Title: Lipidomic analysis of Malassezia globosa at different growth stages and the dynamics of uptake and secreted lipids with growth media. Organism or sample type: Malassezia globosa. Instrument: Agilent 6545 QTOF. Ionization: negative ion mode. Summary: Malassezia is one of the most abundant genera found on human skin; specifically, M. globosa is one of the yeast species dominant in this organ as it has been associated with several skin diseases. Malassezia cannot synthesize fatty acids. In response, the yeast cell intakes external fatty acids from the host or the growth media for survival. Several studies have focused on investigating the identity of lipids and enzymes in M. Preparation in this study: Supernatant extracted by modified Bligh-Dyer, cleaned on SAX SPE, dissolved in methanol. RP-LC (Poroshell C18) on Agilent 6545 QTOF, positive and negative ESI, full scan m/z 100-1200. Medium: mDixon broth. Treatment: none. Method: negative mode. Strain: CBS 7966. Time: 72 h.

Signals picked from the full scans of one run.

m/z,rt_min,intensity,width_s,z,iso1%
274.060,24.78,1.3e3,8,-,-
374.112,24.78,1.2e3,2,-,-
278.053,24.78,8.8e2,9,-,-
390.107,24.79,9.0e2,6,-,-
306.051,24.79,8.8e2,3,-,-
357.014,24.79,1.1e3,2,-,-
206.014,24.79,8.9e2,4,-,-
231.048,24.79,8.8e2,3,-,-
312.173,24.80,9.3e2,4,-,-
261.004,24.80,9.3e2,4,-,-
458.313,24.81,1.2e3,3,-,-
456.304,24.81,9.1e2,8,-,-
104.001,24.82,1.5e3,4,-,-
444.322,24.82,9.8e2,3,-,-
206.001,24.82,8.8e2,8,-,-
326.189,24.83,1.2e3,2,-,-
485.314,24.83,9.8e2,2,-,-
207.010,24.83,9.1e2,6,-,-
163.004,24.84,1.1e3,18,-,-
170.833,24.84,1.0e3,7,-,-
173.061,24.85,2.0e3,4,-,-
263.058,24.85,1.5e3,2,-,-
161.006,24.85,1.3e3,4,-,-
340.204,24.85,9.4e2,1,-,-
156.015,24.86,1.2e3,3,-,-
317.107,24.86,9.9e2,6,-,-
304.107,24.86,1.7e3,2,-,-
186.007,24.87,1.3e3,8,-,-
725.644,24.89,1.8e3,3,-,-
218.993,24.89,1.3e3,2,-,-
461.327,24.89,1.1e3,3,-,-
458.311,24.89,1.1e3,3,-,-
373.066,24.89,9.4e2,4,-,-
261.003,24.90,1.1e3,2,-,-
447.315,24.90,1.1e3,4,1,45
147.064,24.91,1.2e3,1,-,-
176.005,24.91,9.2e2,13,-,-
249.058,24.91,8.7e2,4,-,-
292.055,24.92,1.7e3,3,-,-
289.109,24.92,1.5e3,3,-,-
